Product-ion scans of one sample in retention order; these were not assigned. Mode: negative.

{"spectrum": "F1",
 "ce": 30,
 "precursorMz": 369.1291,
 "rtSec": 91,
 "mass_to_charge": [126.0553,98.0268,258.0629,333.2318,180.0305,194.0584,180.0386,138.0577],
 "intensity": [999,400,347,295,217,150,109,63]}

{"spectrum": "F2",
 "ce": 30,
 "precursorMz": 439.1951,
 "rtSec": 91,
 "mass_to_charge": [250.0689,103.0043,205.9950,75.0078,161.0665,137.0258,42.0035,148.0068],
 "intensity": [999,248,234,159,155,143,106,50]}

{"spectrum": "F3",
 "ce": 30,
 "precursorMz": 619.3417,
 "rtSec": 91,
 "mass_to_charge": [592.3608,103.0036,421.2597,542.3072,592.3887],
 "intensity": [999,147,135,92,64]}

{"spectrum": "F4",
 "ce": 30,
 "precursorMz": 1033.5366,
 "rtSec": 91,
 "mass_to_charge": [1033.5391,103.0009,275.1936,75.0092],
 "intensity": [999,518,295,231]}

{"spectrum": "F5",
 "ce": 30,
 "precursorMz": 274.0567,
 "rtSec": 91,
 "mass_to_charge": [75.0101,103.0047,150.0496,97.0331],
 "intensity": [999,560,259,46]}

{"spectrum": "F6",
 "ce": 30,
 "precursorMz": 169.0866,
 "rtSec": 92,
 "mass_to_charge": [41.9985],
 "intensity": [999]}

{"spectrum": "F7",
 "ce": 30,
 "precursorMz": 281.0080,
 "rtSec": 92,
 "mass_to_charge": [61.9899,149.0116,201.1546,206.0468,75.0086,178.0541,59.0156,124.0056,103.0000],
 "intensity": [999,366,227,201,147,107,92,67,61]}

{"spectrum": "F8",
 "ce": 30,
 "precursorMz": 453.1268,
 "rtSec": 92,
 "mass_to_charge": [153.0320,236.0595,347.2549,148.0043,89.0269,347.2840],
 "intensity": [999,328,312,297,86,57]}

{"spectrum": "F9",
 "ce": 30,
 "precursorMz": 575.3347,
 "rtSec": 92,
 "mass_to_charge": [279.2328,61.9893,253.0869,386.1391,279.2531,255.2289,222.0806,368.1067],
 "intensity": [999,613,258,133,68,65,60,52]}

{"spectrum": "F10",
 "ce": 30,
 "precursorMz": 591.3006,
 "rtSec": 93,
 "mass_to_charge": [564.3329,103.0017,275.2034,514.2924,75.0088,564.3020,532.2869,253.0932,275.0691,251.2028,478.3013,393.2438],
 "intensity": [999,220,168,133,97,95,62,59,53,51,47,42]}

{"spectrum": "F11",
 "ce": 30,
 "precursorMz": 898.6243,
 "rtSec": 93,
 "mass_to_charge": [794.6128,735.5328,736.5388,898.6344,779.5919,709.5178,780.5765,779.5623,734.5449,656.4964,103.0042,722.5200,824.6170,824.5602,735.5873,722.4927],
 "intensity": [999,939,803,606,373,370,176,162,110,104,102,95,72,44,41,41]}

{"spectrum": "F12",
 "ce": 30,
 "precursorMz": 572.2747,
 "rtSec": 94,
 "mass_to_charge": [276.2045,275.2007,61.9887,365.2668,253.0923,347.2572,254.0946,258.0623],
 "intensity": [999,662,392,277,198,79,74,57]}

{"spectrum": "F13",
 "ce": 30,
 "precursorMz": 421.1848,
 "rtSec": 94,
 "mass_to_charge": [347.2623,251.0239,367.2859,365.2770,347.2388,142.0517,165.0462,142.0115,305.8146,59.0132,349.2691],
 "intensity": [999,425,411,410,300,288,207,192,188,124,100]}

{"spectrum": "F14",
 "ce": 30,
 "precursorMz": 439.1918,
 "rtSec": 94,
 "mass_to_charge": [250.0668,103.0018,75.0091,59.0178,153.0954,146.0665,126.0603,146.0533,41.9995,44.9981,71.0113],
 "intensity": [999,443,300,162,149,145,135,109,88,81,51]}

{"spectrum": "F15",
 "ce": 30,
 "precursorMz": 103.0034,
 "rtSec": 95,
 "mass_to_charge": [44.9995],
 "intensity": [999]}

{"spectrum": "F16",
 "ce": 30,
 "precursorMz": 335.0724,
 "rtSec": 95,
 "mass_to_charge": [255.2097,273.2194,61.9887,219.1766,179.1430,201.1666,155.0698,263.2097,299.2050,277.2211,275.1996,127.0769,147.0811,149.0913,227.1795,135.0815,258.1938,255.2379,253.1989,159.0816,218.1719,181.0950,317.1939,317.2177,162.0699,59.0134,153.1268,95.0501,257.1835,113.0974],
 "intensity": [999,964,869,247,196,154,135,108,101,97,97,94,91,82,76,68,67,60,53,53,49,45,45,45,43,42,41,41,40,40]}

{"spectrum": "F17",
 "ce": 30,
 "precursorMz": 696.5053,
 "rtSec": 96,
 "mass_to_charge": [696.5079,669.4980],
 "intensity": [999,860]}

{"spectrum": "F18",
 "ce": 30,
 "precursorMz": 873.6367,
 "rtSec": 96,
 "mass_to_charge": [873.6412,61.9888,799.6260,696.4995,335.2190,710.5110,769.5908,796.5715,711.5419,823.6174,813.6651,754.5947,710.5399,696.5273,837.6748,669.5049,45.9944],
 "intensity": [999,504,184,172,159,154,141,102,97,62,62,60,58,57,42,37,25]}

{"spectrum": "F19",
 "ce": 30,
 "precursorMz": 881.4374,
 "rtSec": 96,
 "mass_to_charge": [881.4493,807.6246,756.2092,796.4883,577.2715],
 "intensity": [999,60,48,35,30]}

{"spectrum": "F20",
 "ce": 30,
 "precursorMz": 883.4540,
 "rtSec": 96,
 "mass_to_charge": [883.4603,809.6264,809.6601,721.4568,823.6006,810.6729,737.5421,397.1493,625.3376,779.5596,810.6459],
 "intensity": [999,80,40,30,21,16,15,15,14,10,5]}

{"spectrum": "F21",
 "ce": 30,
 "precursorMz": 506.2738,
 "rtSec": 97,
 "mass_to_charge": [317.2123,476.3139,335.2290,335.2121,155.0692,317.0616,273.2128,479.3316,476.3315],
 "intensity": [999,483,460,270,184,158,146,129,129]}

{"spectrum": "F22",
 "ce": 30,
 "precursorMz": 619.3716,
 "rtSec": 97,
 "mass_to_charge": [592.3663,619.3735,542.3256,560.3439],
 "intensity": [999,656,61,56]}

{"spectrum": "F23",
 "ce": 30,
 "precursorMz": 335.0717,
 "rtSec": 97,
 "mass_to_charge": [61.9887,255.2117,273.2180,179.1453,155.0704,299.2009,127.0762,263.1987,119.0509,201.1616,219.1784,135.0786,161.1318,317.2061,134.0695,59.0147,275.2063,149.1039,277.2124,123.0815,139.1098,111.0820,273.2390,83.0505,227.1777,217.1551,109.0608,169.0901,245.1875],
 "intensity": [999,595,518,223,213,210,193,146,128,128,120,115,109,96,94,90,90,83,83,80,69,67,60,57,54,53,47,47,42]}

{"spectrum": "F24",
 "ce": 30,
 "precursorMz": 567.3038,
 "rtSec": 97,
 "mass_to_charge": [300.0638,424.2979,442.0824,209.0634,103.0005,331.2634,152.9939,139.9981,540.3032,75.0088,126.0557,442.1092,423.2882,155.0585,127.0676],
 "intensity": [999,594,323,292,254,175,143,114,112,100,86,81,79,48,43]}

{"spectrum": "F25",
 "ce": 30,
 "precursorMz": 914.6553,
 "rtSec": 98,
 "mass_to_charge": [810.6517,914.6680,103.0035,725.5336,723.5211,75.0103,736.5298],
 "intensity": [999,634,271,80,80,57,46]}

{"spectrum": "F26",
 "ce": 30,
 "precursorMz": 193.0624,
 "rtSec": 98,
 "mass_to_charge": [59.0143],
 "intensity": [999]}

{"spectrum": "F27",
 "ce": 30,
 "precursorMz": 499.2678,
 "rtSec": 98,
 "mass_to_charge": [337.0814,437.1147,112.0523,72.9957],
 "intensity": [999,853,432,349]}

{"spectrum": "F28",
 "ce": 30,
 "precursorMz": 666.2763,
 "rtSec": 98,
 "mass_to_charge": [580.2596,598.2725,475.2795,536.2247,598.2580,568.2704,554.2678,142.0466],
 "intensity": [999,893,362,307,243,237,234,198]}

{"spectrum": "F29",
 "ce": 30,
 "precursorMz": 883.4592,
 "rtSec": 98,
 "mass_to_charge": [883.4500,782.6257,809.6052,823.6299,809.6629,822.6495,823.6682,808.6207,61.9876],
 "intensity": [999,175,160,108,89,72,36,18,10]}

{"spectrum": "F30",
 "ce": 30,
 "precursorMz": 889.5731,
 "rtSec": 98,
 "mass_to_charge": [862.5646,889.5602,774.5588,774.5140,862.6160,700.4933,379.1340,883.4865],
 "intensity": [999,270,211,162,120,62,57,52]}

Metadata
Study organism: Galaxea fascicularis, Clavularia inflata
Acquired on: ABI Sciex 6600 TripleTOF
Preparation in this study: Frozen holobiont ground, extracted with methanol/acetonitrile/water (2:2:1), dried, reconstituted in acetonitrile/water; HILIC (BEH Amide) LC-MS/MS on TripleTOF 6600, IDA, positive and negative modes.
Sample: treatment: control (27 °C); method: HILIC, negative mode; material: whole coral holobiont; time: 72 h; chromatography: HILIC; ACQUITY UPLC BEH Amide (100 x 2.1mm,1.7um)
Dataset: Lineage-Specific Thermal Tolerance Mechanisms in Stony and Soft Corals: Insights from Photophysiology and Metabolomics
Repository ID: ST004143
